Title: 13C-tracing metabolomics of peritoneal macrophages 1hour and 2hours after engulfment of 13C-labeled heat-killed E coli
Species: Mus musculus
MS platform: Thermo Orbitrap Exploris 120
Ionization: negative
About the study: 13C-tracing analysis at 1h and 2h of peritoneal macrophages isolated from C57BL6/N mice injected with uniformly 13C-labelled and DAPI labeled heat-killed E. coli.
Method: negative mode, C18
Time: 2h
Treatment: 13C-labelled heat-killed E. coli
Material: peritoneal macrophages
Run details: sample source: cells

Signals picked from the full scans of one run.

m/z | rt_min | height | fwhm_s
313.165 | 3.09 | 1.1e5 | 4
341.161 | 3.09 | 8.7e4 | 4
160.943 | 3.10 | 1.4e5 | 6
781.572 | 3.10 | 7.5e4 | 2
154.869 | 3.10 | 2.6e5 | 9
823.582 | 3.10 | 1.8e5 | 1
178.913 | 3.10 | 1.2e5 | 4
343.181 | 3.10 | 8.2e4 | 1
631.366 | 3.10 | 7.3e4 | 3
367.247 | 3.11 | 2.6e5 | 7
80.002 | 3.11 | 1.4e5 | 21
351.087 | 3.11 | 7.2e4 | 2
738.629 | 3.11 | 1.4e5 | 23
268.059 | 3.11 | 1.2e5 | 5
392.317 | 3.11 | 1.2e5 | 8
521.388 | 3.11 | 1.0e5 | 7
798.557 | 3.11 | 1.0e5 | 3
569.314 | 3.11 | 9.2e4 | 4
315.254 | 3.12 | 1.2e5 | 23
65.015 | 3.12 | 1.2e5 | 5
529.297 | 3.12 | 8.8e4 | 8
846.579 | 3.12 | 8.2e4 | 3
75.506 | 3.12 | 7.8e4 | 10
240.081 | 3.12 | 7.8e4 | 2
429.244 | 3.12 | 7.6e4 | 2
489.265 | 3.12 | 7.6e4 | 3
137.899 | 3.12 | 6.8e4 | 1
306.201 | 3.12 | 1.2e5 | 7
705.581 | 3.12 | 8.1e4 | 3
670.300 | 3.13 | 1.5e5 | 8
538.397 | 3.13 | 1.1e5 | 5
83.025 | 3.13 | 1.0e5 | 1
147.019 | 3.13 | 1.0e5 | 5
307.195 | 3.13 | 8.3e4 | 3
536.406 | 3.13 | 7.5e4 | 2
715.512 | 3.13 | 7.1e4 | 2
650.305 | 3.13 | 6.0e4 | 2
158.871 | 3.13 | 2.6e5 | 4
455.279 | 3.13 | 2.0e5 | 12
458.261 | 3.13 | 1.2e5 | 3
229.067 | 3.13 | 1.1e5 | 4
419.169 | 3.13 | 8.6e4 | 5
140.986 | 3.13 | 8.4e4 | 2
468.290 | 3.13 | 7.5e4 | 4
327.180 | 3.13 | 7.0e4 | 1
842.628 | 3.14 | 1.3e5 | 8
487.278 | 3.14 | 7.2e4 | 2
848.454 | 3.14 | 2.5e5 | 10
307.264 | 3.14 | 1.3e5 | 2
162.866 | 3.14 | 8.9e4 | 4
741.526 | 3.14 | 6.9e4 | 2
403.138 | 3.14 | 3.9e5 | 39
673.463 | 3.14 | 1.5e5 | 2
845.631 | 3.14 | 1.4e5 | 6
423.145 | 3.14 | 1.2e5 | 23
345.174 | 3.14 | 9.8e4 | 5
725.497 | 3.14 | 9.5e4 | 2
365.239 | 3.14 | 8.9e4 | 1
481.115 | 3.14 | 7.0e4 | 1
394.300 | 3.15 | 2.3e5 | 9
91.816 | 3.15 | 1.1e5 | 17
395.274 | 3.15 | 8.6e4 | 3
792.532 | 3.15 | 8.5e4 | 6
443.230 | 3.15 | 7.0e4 | 1
580.360 | 3.15 | 6.9e4 | 2
298.157 | 3.15 | 1.2e5 | 8
516.956 | 3.15 | 1.1e5 | 5
734.435 | 3.15 | 1.0e5 | 2
172.843 | 3.15 | 8.6e4 | 2
787.532 | 3.15 | 8.1e4 | 3
682.591 | 3.15 | 7.6e4 | 2
796.544 | 3.15 | 7.0e4 | 1
799.551 | 3.15 | 6.7e4 | 2
480.118 | 3.15 | 6.6e4 | 2
420.153 | 3.16 | 3.0e5 | 16
179.910 | 3.16 | 2.8e5 | 8
417.172 | 3.16 | 1.8e5 | 12
134.891 | 3.16 | 1.5e5 | 2
565.245 | 3.16 | 1.3e5 | 11
871.691 | 3.16 | 9.0e4 | 4
411.288 | 3.16 | 8.7e4 | 5
218.852 | 3.16 | 8.5e4 | 5
484.331 | 3.16 | 7.9e4 | 2
812.544 | 3.16 | 7.8e4 | 3
546.240 | 3.16 | 7.5e4 | 5
688.581 | 3.16 | 7.4e4 | 2
370.270 | 3.16 | 7.1e4 | 4
800.556 | 3.16 | 6.9e4 | 2
790.517 | 3.16 | 6.6e4 | 3
116.936 | 3.16 | 6.1e4 | 2
393.278 | 3.16 | 1.3e5 | 8
411.170 | 3.16 | 1.1e5 | 7
353.200 | 3.16 | 9.5e4 | 4
97.328 | 3.16 | 9.1e4 | 8
654.442 | 3.16 | 8.9e4 | 4
305.216 | 3.16 | 8.5e4 | 3
677.530 | 3.16 | 7.1e4 | 3
151.874 | 3.17 | 1.5e5 | 6
160.911 | 3.17 | 1.5e5 | 29
447.236 | 3.17 | 1.4e5 | 6
797.555 | 3.17 | 1.3e5 | 12
141.936 | 3.17 | 1.1e5 | 8
96.922 | 3.17 | 1.1e5 | 4
513.303 | 3.17 | 8.0e4 | 4
776.560 | 3.17 | 7.3e4 | 2
156.945 | 3.17 | 5.0e5 | 45
156.866 | 3.17 | 1.9e5 | 4
824.647 | 3.17 | 1.3e5 | 10
713.426 | 3.17 | 1.2e5 | 6
539.391 | 3.17 | 1.1e5 | 9
591.343 | 3.17 | 1.1e5 | 4
119.933 | 3.17 | 8.7e4 | 2
611.330 | 3.17 | 7.1e4 | 5
365.284 | 3.18 | 2.1e5 | 21
824.576 | 3.18 | 1.2e5 | 11
445.256 | 3.18 | 1.0e5 | 8
467.232 | 3.18 | 7.9e4 | 3
365.241 | 3.18 | 9.9e4 | 3
811.532 | 3.19 | 1.2e5 | 5
145.027 | 3.19 | 5.6e4 | 2
135.902 | 3.19 | 1.9e5 | 13
389.296 | 3.19 | 1.7e5 | 12
149.905 | 3.19 | 1.0e5 | 2
409.058 | 3.19 | 7.1e4 | 2
645.130 | 3.19 | 1.0e5 | 2
457.275 | 3.19 | 7.4e4 | 2
682.546 | 3.19 | 7.3e4 | 1
369.268 | 3.20 | 5.5e5 | 14
349.091 | 3.20 | 3.5e5 | 34
185.075 | 3.20 | 1.1e5 | 3
525.357 | 3.20 | 7.2e4 | 4
65.482 | 3.20 | 6.7e4 | 9
138.896 | 3.20 | 6.5e4 | 3
120.032 | 3.20 | 4.0e5 | 44
739.512 | 3.20 | 2.9e5 | 23
509.330 | 3.20 | 2.3e5 | 23
573.323 | 3.20 | 1.3e5 | 15
172.843 | 3.20 | 1.1e5 | 5
673.965 | 3.20 | 1.1e5 | 7
407.060 | 3.20 | 1.0e5 | 6
389.287 | 3.20 | 8.4e4 | 2
336.966 | 3.20 | 7.8e4 | 2
681.542 | 3.21 | 1.3e5 | 2
125.900 | 3.21 | 1.1e5 | 16
481.115 | 3.21 | 1.1e5 | 7
753.590 | 3.21 | 8.9e4 | 3
389.323 | 3.22 | 1.8e5 | 11
759.578 | 3.22 | 1.0e5 | 4
479.118 | 3.22 | 2.0e5 | 15
491.191 | 3.22 | 2.0e5 | 26
795.551 | 3.22 | 1.5e5 | 3
874.491 | 3.22 | 1.3e5 | 14
411.170 | 3.22 | 1.1e5 | 2
229.067 | 3.22 | 8.9e4 | 6
263.950 | 3.22 | 7.4e4 | 6
761.534 | 3.22 | 7.3e4 | 2
367.247 | 3.23 | 2.7e5 | 4
629.368 | 3.23 | 1.8e5 | 29
402.142 | 3.23 | 1.3e5 | 2
345.174 | 3.23 | 1.1e5 | 6
403.325 | 3.23 | 1.1e5 | 12
126.905 | 3.23 | 1.0e5 | 2
348.093 | 3.23 | 9.5e4 | 1
168.989 | 3.23 | 8.9e4 | 8
611.329 | 3.23 | 8.7e4 | 1
327.180 | 3.23 | 8.6e4 | 5
843.551 | 3.23 | 3.3e5 | 32
534.354 | 3.23 | 1.7e5 | 9
511.334 | 3.23 | 1.4e5 | 4
776.559 | 3.23 | 1.3e5 | 2
128.035 | 3.23 | 1.1e5 | 7
617.482 | 3.23 | 8.7e4 | 10
587.323 | 3.23 | 7.9e4 | 7
725.530 | 3.23 | 7.4e4 | 2
345.168 | 3.23 | 3.3e5 | 24
731.436 | 3.23 | 3.2e5 | 24
273.075 | 3.23 | 2.7e5 | 31
114.949 | 3.23 | 2.6e5 | 36
68.996 | 3.23 | 1.8e5 | 4
127.341 | 3.23 | 1.7e5 | 3
686.470 | 3.23 | 1.0e5 | 3
736.623 | 3.23 | 8.5e4 | 2
677.530 | 3.23 | 8.5e4 | 6
429.245 | 3.23 | 8.4e4 | 2
480.119 | 3.23 | 7.7e4 | 2
331.284 | 3.23 | 6.9e4 | 2
738.508 | 3.24 | 5.3e5 | 13
433.167 | 3.24 | 3.1e5 | 19
523.341 | 3.24 | 1.4e5 | 4
178.067 | 3.24 | 1.3e5 | 6
147.019 | 3.24 | 1.1e5 | 1
91.317 | 3.24 | 2.3e5 | 2
117.933 | 3.24 | 1.7e5 | 4
178.913 | 3.24 | 1.3e5 | 13
65.015 | 3.24 | 1.1e5 | 13
277.058 | 3.24 | 8.2e4 | 6
146.035 | 3.24 | 7.9e4 | 2
712.486 | 3.24 | 6.5e4 | 2
820.537 | 3.25 | 9.5e4 | 7
112.015 | 3.25 | 9.0e4 | 7
176.884 | 3.25 | 8.4e4 | 5
766.517 | 3.25 | 8.1e4 | 2
539.326 | 3.25 | 7.9e4 | 2
371.138 | 3.25 | 7.9e4 | 4
830.584 | 3.25 | 6.4e4 | 2
510.386 | 3.25 | 7.6e4 | 2
509.382 | 3.26 | 3.8e5 | 11
866.592 | 3.26 | 1.6e5 | 3
417.322 | 3.26 | 1.5e5 | 3
82.972 | 3.26 | 1.4e5 | 7
445.256 | 3.26 | 1.0e5 | 3
240.081 | 3.26 | 8.3e4 | 5
174.042 | 3.26 | 6.4e4 | 2
509.386 | 3.26 | 3.7e5 | 13
724.526 | 3.26 | 2.5e5 | 4
841.579 | 3.26 | 2.0e5 | 6
88.004 | 3.26 | 1.1e5 | 2
336.966 | 3.26 | 8.4e4 | 2
650.306 | 3.26 | 7.1e4 | 3
389.325 | 3.27 | 2.3e5 | 16
648.308 | 3.27 | 2.1e5 | 21
395.239 | 3.27 | 1.1e5 | 5
799.553 | 3.27 | 9.9e4 | 2
754.551 | 3.27 | 8.7e4 | 2
299.044 | 3.27 | 7.5e4 | 2
521.219 | 3.27 | 7.4e4 | 4
66.010 | 3.27 | 1.9e5 | 1
827.564 | 3.27 | 1.4e5 | 5
599.544 | 3.27 | 1.2e5 | 2
871.691 | 3.27 | 1.1e5 | 14
597.368 | 3.27 | 9.5e4 | 5
768.529 | 3.27 | 8.7e4 | 3
737.625 | 3.27 | 8.2e4 | 5
269.249 | 3.28 | 3.6e5 | 2
289.070 | 3.28 | 2.2e5 | 7
127.341 | 3.28 | 1.7e5 | 7
149.995 | 3.28 | 1.2e5 | 16
864.571 | 3.28 | 9.7e4 | 3
389.288 | 3.28 | 9.6e4 | 8
378.294 | 3.28 | 9.4e4 | 5
153.871 | 3.28 | 8.5e4 | 4
398.258 | 3.28 | 7.6e4 | 3
337.018 | 3.28 | 1.1e5 | 22
118.016 | 3.28 | 6.8e4 | 2
655.455 | 3.28 | 4.4e5 | 39
99.926 | 3.28 | 4.0e5 | 30
824.648 | 3.28 | 1.9e5 | 3
366.222 | 3.28 | 1.8e5 | 5
435.164 | 3.28 | 1.7e5 | 23
75.009 | 3.28 | 1.0e5 | 2
538.397 | 3.28 | 1.0e5 | 5
313.165 | 3.28 | 8.9e4 | 6
811.532 | 3.28 | 6.3e4 | 2
115.004 | 3.28 | 6.0e4 | 2
367.246 | 3.29 | 2.8e5 | 5
740.636 | 3.29 | 1.5e5 | 8
511.334 | 3.29 | 1.4e5 | 5
470.261 | 3.29 | 1.4e5 | 8
573.322 | 3.29 | 1.2e5 | 2
526.378 | 3.29 | 1.2e5 | 7
367.216 | 3.29 | 1.1e5 | 8
798.558 | 3.29 | 1.1e5 | 5
484.331 | 3.29 | 9.4e4 | 4
172.843 | 3.29 | 8.9e4 | 8
888.531 | 3.29 | 8.3e4 | 3
572.328 | 3.29 | 5.2e5 | 44
514.358 | 3.29 | 4.1e5 | 9
898.491 | 3.29 | 2.9e5 | 14
681.543 | 3.29 | 2.2e5 | 2
91.317 | 3.29 | 2.2e5 | 3
823.582 | 3.29 | 1.5e5 | 7
924.506 | 3.29 | 7.8e4 | 2
713.426 | 3.29 | 7.4e4 | 4
392.317 | 3.30 | 1.2e5 | 15
72.993 | 3.30 | 1.2e5 | 17
736.622 | 3.30 | 1.1e5 | 5
174.840 | 3.30 | 9.0e4 | 2
144.041 | 3.30 | 8.9e4 | 7
168.989 | 3.30 | 8.9e4 | 3
725.532 | 3.30 | 8.5e4 | 3
521.219 | 3.30 | 7.4e4 | 2
160.937 | 3.30 | 2.4e5 | 3
792.532 | 3.30 | 8.7e4 | 3
661.376 | 3.31 | 1.5e5 | 18
682.546 | 3.31 | 1.3e5 | 10
309.174 | 3.31 | 1.0e5 | 5
650.305 | 3.31 | 9.7e4 | 2
595.370 | 3.31 | 7.2e4 | 3
526.203 | 3.31 | 1.0e5 | 6
759.578 | 3.31 | 7.0e4 | 4
842.548 | 3.32 | 5.1e5 | 33
820.563 | 3.32 | 3.3e5 | 2
344.170 | 3.32 | 2.5e5 | 6
736.529 | 3.32 | 2.3e5 | 11
820.537 | 3.32 | 1.4e5 | 13
518.281 | 3.32 | 1.3e5 | 10
849.457 | 3.32 | 1.1e5 | 4
529.297 | 3.32 | 1.1e5 | 2
185.075 | 3.32 | 1.1e5 | 2
796.544 | 3.32 | 8.9e4 | 3
101.024 | 3.32 | 8.8e4 | 2
153.871 | 3.32 | 8.4e4 | 2
833.631 | 3.32 | 8.4e4 | 2
764.556 | 3.32 | 8.1e4 | 2
407.061 | 3.32 | 6.6e4 | 3
83.025 | 3.32 | 3.6e5 | 1
276.058 | 3.32 | 3.3e5 | 56
649.303 | 3.32 | 2.3e5 | 6
108.902 | 3.32 | 1.9e5 | 5
307.195 | 3.32 | 1.4e5 | 20
411.170 | 3.32 | 1.2e5 | 4
677.449 | 3.32 | 8.4e4 | 2
781.571 | 3.32 | 8.3e4 | 4
141.936 | 3.32 | 7.9e4 | 2
551.363 | 3.32 | 1.2e5 | 19
734.435 | 3.32 | 1.0e5 | 14
367.246 | 3.33 | 2.8e5 | 4
389.293 | 3.33 | 2.7e5 | 19
420.153 | 3.33 | 2.6e5 | 18
159.942 | 3.33 | 2.0e5 | 6
389.296 | 3.33 | 1.7e5 | 3
80.002 | 3.33 | 1.5e5 | 95
295.264 | 3.33 | 1.3e5 | 2
121.030 | 3.33 | 1.2e5 | 11
575.248 | 3.33 | 1.0e5 | 10
107.923 | 3.33 | 9.9e4 | 4
366.251 | 3.33 | 9.9e4 | 4
112.015 | 3.33 | 7.9e4 | 4
845.632 | 3.33 | 1.2e5 | 14
97.328 | 3.33 | 1.1e5 | 7
125.900 | 3.33 | 1.0e5 | 9
513.303 | 3.33 | 8.0e4 | 4
160.937 | 3.34 | 2.1e5 | 7
732.439 | 3.34 | 1.8e5 | 7
395.239 | 3.34 | 1.2e5 | 3
839.563 | 3.34 | 1.1e5 | 3
214.859 | 3.34 | 2.3e5 | 17
699.478 | 3.34 | 1.4e5 | 6
864.572 | 3.34 | 9.9e4 | 4
526.378 | 3.34 | 9.8e4 | 6
144.042 | 3.34 | 7.7e4 | 2
91.317 | 3.35 | 2.1e5 | 4
586.362 | 3.35 | 2.0e5 | 9
765.527 | 3.35 | 1.7e5 | 14
536.406 | 3.35 | 1.4e5 | 4
797.555 | 3.35 | 1.3e5 | 8
650.522 | 3.35 | 1.0e5 | 3
160.943 | 3.35 | 9.6e4 | 3
255.088 | 3.35 | 8.8e4 | 3
587.323 | 3.35 | 8.7e4 | 1
336.966 | 3.35 | 7.9e4 | 3
118.933 | 3.35 | 5.5e5 | 85
654.462 | 3.35 | 5.2e5 | 47
538.396 | 3.35 | 1.3e5 | 5
367.216 | 3.35 | 1.1e5 | 14
631.365 | 3.35 | 8.9e4 | 3
677.530 | 3.35 | 7.5e4 | 5
521.397 | 3.36 | 8.9e4 | 4
703.597 | 3.36 | 8.4e4 | 4
754.551 | 3.36 | 6.9e4 | 1
836.543 | 3.36 | 6.0e4 | 2
187.061 | 3.36 | 5.9e4 | 2
378.294 | 3.36 | 1.3e5 | 2
521.387 | 3.36 | 1.2e5 | 2
176.884 | 3.36 | 9.7e4 | 4
662.378 | 3.36 | 8.0e4 | 4
218.852 | 3.37 | 1.5e5 | 5
821.566 | 3.37 | 1.3e5 | 10
110.899 | 3.37 | 1.1e5 | 12
509.386 | 3.37 | 3.1e5 | 4
725.532 | 3.37 | 1.2e5 | 4
797.493 | 3.37 | 7.5e4 | 2
65.482 | 3.37 | 7.3e4 | 9
119.947 | 3.37 | 6.8e4 | 2
539.326 | 3.37 | 1.3e5 | 5
178.067 | 3.37 | 1.2e5 | 6
411.288 | 3.37 | 1.2e5 | 13
827.564 | 3.37 | 9.5e4 | 4
764.523 | 3.38 | 3.5e5 | 14
159.942 | 3.38 | 1.9e5 | 2
202.970 | 3.38 | 1.5e5 | 2
343.181 | 3.38 | 1.0e5 | 2
91.816 | 3.38 | 9.0e4 | 2
299.044 | 3.38 | 8.4e4 | 7
115.921 | 3.38 | 8.0e4 | 5
863.564 | 3.38 | 6.0e4 | 2
823.646 | 3.38 | 2.1e5 | 6
344.170 | 3.38 | 1.9e5 | 3
468.289 | 3.38 | 1.5e5 | 6
127.341 | 3.38 | 1.5e5 | 2
762.508 | 3.38 | 1.1e5 | 16
791.402 | 3.38 | 9.7e4 | 6
781.572 | 3.38 | 8.6e4 | 2
180.034 | 3.38 | 8.4e4 | 7
575.248 | 3.38 | 8.2e4 | 3
825.581 | 3.38 | 8.2e4 | 2
83.025 | 3.39 | 3.5e5 | 2
335.021 | 3.39 | 2.3e5 | 2
82.972 | 3.39 | 1.2e5 | 11
766.517 | 3.39 | 8.6e4 | 3
